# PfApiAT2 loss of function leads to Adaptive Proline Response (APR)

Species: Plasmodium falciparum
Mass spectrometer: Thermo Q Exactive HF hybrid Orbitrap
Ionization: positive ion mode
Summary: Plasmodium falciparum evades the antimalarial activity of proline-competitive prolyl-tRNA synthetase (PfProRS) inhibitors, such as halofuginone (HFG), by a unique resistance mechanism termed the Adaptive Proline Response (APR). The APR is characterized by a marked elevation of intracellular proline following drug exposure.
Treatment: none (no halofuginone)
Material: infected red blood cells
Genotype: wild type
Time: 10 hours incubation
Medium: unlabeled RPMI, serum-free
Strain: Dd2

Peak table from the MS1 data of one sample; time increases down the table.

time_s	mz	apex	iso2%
326	313.273	1.2e6	-
326	449.266	1.1e6	4
326	469.797	7.2e5	-
326	228.195	6.9e5	-
326	760.582	3.6e5	-
326	776.557	2.8e6	-
326	774.541	1.4e6	-
326	338.341	1.4e6	-
326	669.179	8.5e5	36
326	104.107	7.9e5	-
326	98.512	6.8e5	-
326	131.930	6.3e5	-
326	168.065	5.2e5	-
326	150.055	4.2e5	-
326	113.964	4.0e5	-
326	144.982	3.2e5	-
327	153.060	9.1e5	-
328	778.572	2.7e6	-
328	748.525	1.9e6	-
328	780.588	1.6e6	13
328	711.200	4.8e5	39
328	83.616	3.4e5	-
328	469.295	1.3e6	-
328	788.520	4.9e5	-
329	790.536	1.8e6	-
329	639.397	7.0e5	-
329	513.387	4.2e5	-
329	85.169	3.9e5	-
330	153.053	5.4e5	-
330	722.511	3.2e5	-
331	85.394	3.8e5	-
331	153.060	1.5e6	-
331	118.065	7.4e5	-
331	85.170	6.0e5	-
331	174.038	1.6e6	-
331	754.535	6.8e5	-
331	762.504	6.4e5	-
331	780.551	4.6e5	-
332	760.582	3.1e5	-
332	753.523	2.9e5	-
332	752.520	6.0e5	-
333	771.569	6.5e5	9
333	82.279	5.0e5	-
333	82.726	3.7e5	-
333	325.087	3.4e5	-
333	82.055	3.3e5	-
333	82.503	3.5e5	-
334	360.362	7.9e5	-
334	82.727	6.6e5	-
334	565.854	6.5e5	-
334	603.535	3.4e5	-
335	136.061	8.9e5	-
335	565.352	1.1e6	-
335	549.416	8.2e5	-
335	118.065	7.5e5	-
335	82.503	5.0e5	-
335	137.045	2.4e6	-
335	732.552	1.0e6	10
335	730.537	1.0e6	-
335	728.521	5.3e5	-
335	79.611	5.1e5	-
335	204.086	4.6e5	-
335	669.179	3.6e5	-
336	79.836	8.0e5	-
336	79.948	3.2e5	-
336	244.079	2.9e5	-
336	79.835	2.9e5	-
337	79.388	3.1e5	-
337	575.503	3.5e5	-
337	577.519	5.8e5	-
337	98.512	4.3e5	-
337	141.958	9.9e5	-
337	79.612	7.0e5	-
337	721.546	3.3e5	-
338	136.062	1.2e6	-
338	118.065	8.1e5	-
338	712.489	5.0e5	-
338	79.388	4.6e5	-
338	704.521	1.7e6	11
338	702.506	6.9e5	-
338	344.227	6.5e5	-
338	205.068	3.5e5	-
338	491.308	9.9e5	-
338	108.081	4.4e5	-
338	214.080	3.6e5	-
339	102.128	8.5e5	-
339	688.490	1.8e6	-
339	700.489	4.7e5	-
339	361.273	3.0e5	-
339	599.319	3.6e5	-
339	118.065	8.6e5	-
339	732.515	4.1e5	-
340	686.474	1.3e6	-
340	535.400	5.6e5	-
340	661.410	5.1e5	-
340	581.308	4.5e5	-
340	360.362	3.4e5	-
340	614.180	1.5e6	-
340	730.500	3.9e5	-
340	746.495	3.6e5	-
340	384.114	3.3e5	-
340	337.273	8.0e5	-
340	662.474	4.9e5	-
341	124.087	1.3e6	-
341	674.134	3.2e5	-
341	182.985	1.7e6	-
342	102.128	1.1e6	-
342	362.341	3.8e5	-
342	141.958	1.4e6	8
342	118.065	8.7e5	-
343	348.289	8.1e5	-
343	784.510	6.5e5	-
343	159.969	6.2e5	-
343	314.305	3.8e5	-
343	172.956	3.8e5	-
343	571.428	1.7e6	-
343	788.541	1.6e6	-
343	587.366	1.6e6	-
343	786.526	1.1e6	-
343	256.299	2.9e5	-
344	583.324	7.2e5	-
344	83.576	4.9e5	-
344	760.510	3.4e5	-
345	697.210	1.9e6	35
345	368.424	1.3e6	-
345	732.552	8.3e5	10
345	83.576	6.2e5	-
345	75.100	3.2e5	-
345	615.182	8.6e5	-
345	730.536	3.5e5	-
345	270.315	1.3e6	-
345	790.555	4.2e5	-
345	762.526	4.1e5	-
345	581.308	4.6e5	-
346	102.128	1.1e6	-
346	75.100	3.2e5	-
346	244.263	6.1e5	-
346	286.310	4.0e5	-
346	317.324	3.7e5	-
346	155.047	3.2e5	-
346	626.367	3.0e5	-
346	98.984	7.3e5	-
346	683.422	6.5e5	-
346	214.079	3.4e5	-
347	102.128	1.1e6	-
347	513.322	1.3e6	-
347	211.109	3.8e5	-
348	146.081	3.0e5	-
348	316.320	1.8e6	-
348	124.087	1.3e6	-
348	557.412	7.1e5	-
348	326.378	6.7e5	-
348	350.305	5.3e5	-
348	555.292	4.5e5	-
348	130.159	1.2e6	-
348	372.243	3.0e5	-
349	131.930	3.4e5	-
349	172.956	3.4e5	-
349	159.030	4.1e5	-
350	102.128	1.1e6	-
350	330.300	5.7e5	-
350	684.162	5.7e5	-
350	312.362	4.8e5	-
350	593.943	9.3e5	-
350	330.336	8.4e5	-
351	302.305	3.0e6	3
351	593.441	1.5e6	-
351	124.087	1.4e6	-
351	636.422	1.2e6	-
351	609.880	1.1e6	-
351	200.237	1.1e6	-
351	634.407	9.2e5	-
351	298.346	4.0e5	-
352	102.128	1.1e6	-
352	430.388	3.0e5	-
352	609.377	1.3e6	-
352	203.220	8.3e5	-
353	214.100	3.0e5	-
353	388.253	9.8e5	-
353	186.228	6.4e5	-
354	402.393	5.6e5	-
354	698.213	4.5e5	-
354	699.207	4.1e5	-
354	622.406	3.5e5	-
354	348.289	1.1e6	-
354	608.392	2.4e6	-
354	230.247	1.9e6	-
354	186.230	1.9e6	-
354	393.209	4.5e5	-
355	705.436	5.0e5	-
355	630.373	2.9e5	-
355	231.251	3.0e5	-
355	624.386	4.7e5	-
355	621.415	4.5e5	-
355	231.170	3.1e5	-
356	187.218	8.6e5	-
356	535.335	1.2e6	-
356	579.426	6.8e5	-
356	86.096	4.0e5	-
356	112.051	2.3e6	-
356	147.076	2.3e6	-
357	244.263	6.5e5	-
357	190.992	5.0e5	-
357	407.412	2.8e6	33
357	697.210	7.2e5	-
357	130.154	4.2e5	-
357	137.046	4.0e5	-
357	200.201	3.9e5	-
357	317.324	3.3e5	-
357	159.969	1.6e6	-
357	172.956	7.7e5	-
357	113.964	6.1e5	-
357	184.986	5.9e5	-
357	98.512	5.9e5	-
357	131.930	5.7e5	-
357	110.020	3.4e5	-
357	223.988	3.1e5	-
358	594.376	4.0e5	-
358	685.165	3.5e5	-
358	558.318	1.0e6	-
358	149.023	3.1e5	-
358	244.092	2.5e6	-
358	217.154	7.5e5	-
358	303.141	6.5e5	-
358	256.299	6.2e5	-
358	274.274	4.5e5	-
359	509.160	7.3e5	-
359	554.287	4.7e5	-
359	615.454	1.3e6	-
359	487.178	8.7e5	-
359	746.569	8.0e5	-
360	182.985	2.9e6	-
360	124.087	1.4e6	-
360	159.969	1.4e6	-
360	631.392	9.4e5	-
360	172.956	8.4e5	-
360	556.303	6.7e5	-
360	113.964	5.9e5	-
360	130.163	4.9e5	-
360	131.930	4.6e5	-
360	138.995	3.9e5	-
360	353.222	3.4e5	-
360	530.288	2.1e6	-
360	187.218	5.4e5	-
360	83.060	9.5e5	-
361	182.985	2.8e6	-
361	141.958	2.4e6	-
361	102.128	1.1e6	-
361	214.100	3.1e5	-
361	186.213	1.0e6	-
361	531.291	6.6e5	-
361	131.156	4.0e5	-
361	267.078	3.4e5	-
361	218.211	3.0e5	-
361	508.303	5.0e5	-
362	187.218	5.5e5	-
362	727.449	3.1e5	-
363	230.140	2.3e6	-
363	147.076	1.9e6	-
363	186.214	9.1e5	-
363	601.439	6.3e5	-
364	203.139	1.4e6	-
364	187.218	4.3e5	-
364	159.969	1.2e6	-
364	172.956	6.2e5	-
364	98.512	4.9e5	-
364	131.930	4.2e5	-
364	113.964	4.2e5	-
364	102.128	1.3e6	-
364	144.982	1.1e6	-
364	580.360	5.7e5	-
365	83.060	1.2e6	-
365	557.347	1.0e6	-
365	163.133	1.6e6	-
365	557.849	6.6e5	-
366	146.980	1.6e6	-
366	186.230	8.2e5	-
366	187.218	4.1e5	-
366	697.210	6.0e5	33
366	137.046	5.9e5	-
366	159.030	4.1e5	-
367	455.188	2.3e6	-
367	147.076	1.7e6	-
367	102.128	1.2e6	-
367	228.098	9.9e5	-
367	250.079	1.6e6	-
367	637.467	1.3e6	-
367	477.170	4.4e5	-
367	537.281	3.0e5	-
367	83.060	1.2e6	-
367	130.164	3.5e5	-
368	104.107	3.8e5	-
368	130.154	3.6e5	-
368	141.958	2.1e6	-
368	287.146	1.6e6	-
368	159.969	8.0e5	-
368	113.964	3.2e5	-
368	187.144	3.2e5	-
368	653.405	6.7e5	-
368	552.330	4.3e5	-
368	130.155	2.9e5	-
368	118.065	1.0e6	-
368	123.964	3.9e5	-
368	353.935	3.5e5	-
369	298.310	7.2e5	-
369	103.956	8.8e5	-
369	105.954	4.7e5	-
370	121.966	7.7e5	-
370	432.280	8.3e5	-
370	186.230	7.6e5	-
370	187.218	3.9e5	-
370	214.100	2.9e5	-
371	107.070	3.7e5	-
372	369.383	7.8e5	-
372	623.451	7.2e5	-
372	437.235	4.7e5	-
372	490.280	5.7e5	-
372	530.324	5.6e5	-
372	466.329	2.9e5	-
373	126.022	3.5e5	-
373	579.361	7.0e5	-
374	659.481	1.0e6	-
374	526.293	3.0e5	-
374	528.308	4.6e5	-
374	214.079	3.6e5	-
374	186.214	7.7e5	-
374	101.071	5.9e5	-
374	137.046	3.0e5	-
375	502.293	1.5e6	-
375	159.969	5.1e5	-
375	83.060	1.4e6	-
375	356.242	8.6e5	-
375	675.417	4.8e5	-
376	146.980	1.3e6	-
376	480.308	6.6e5	-
376	104.107	5.1e5	-
376	172.956	4.5e5	-
376	140.143	4.4e5	-
376	272.258	3.6e5	-
377	187.218	4.1e5	-
378	645.465	6.5e5	-
378	100.112	3.2e5	-
378	187.218	3.6e5	-
378	300.325	3.4e5	-
379	101.071	7.2e5	-
380	83.060	1.3e6	-
380	256.090	1.6e6	4
380	681.493	1.1e6	-
380	482.324	9.6e5	6
380	242.074	4.2e5	-
381	101.071	7.0e5	-
381	186.230	6.4e5	-
381	144.138	3.3e5	-
381	601.876	3.2e5	-
382	146.980	9.7e5	-
382	118.065	9.0e5	-
382	108.081	8.3e5	-
382	601.374	4.8e5	-
382	182.985	1.5e6	-
382	141.958	1.4e6	-
382	83.060	1.3e6	-
382	172.956	5.2e5	-
382	252.195	3.3e5	-
383	697.430	3.1e5	-
384	101.071	9.0e5	-
384	75.100	6.4e5	-
384	181.026	4.4e5	-
384	83.060	1.2e6	-
384	454.292	8.1e5	-
384	146.154	7.8e5	-
384	187.218	3.3e5	-
384	186.215	5.8e5	-
385	101.071	1.0e6	-
385	163.133	1.7e6	-
385	165.113	1.2e6	-
385	476.306	7.0e5	-
385	667.478	4.1e5	-
385	114.092	3.6e5	-
385	146.980	9.0e5	-
387	102.128	2.8e6	-
387	143.154	3.0e5	-
387	270.105	2.2e6	5
387	101.071	1.4e6	-
387	703.506	5.3e5	-
388	125.107	4.0e5	-
388	137.046	3.5e5	-
388	116.107	3.3e5	-
388	118.086	4.2e5	-
388	100.112	3.3e5	-
388	187.218	3.1e5	-
388	247.166	3.0e5	-
388	172.956	2.9e5	-
389	171.149	7.8e5	-
389	156.138	3.9e5	-
389	165.113	1.2e6	-
389	118.065	9.1e5	-
389	108.081	6.2e5	-
389	623.386	3.0e5	-
390	369.084	4.2e5	-
390	101.071	1.9e6	-
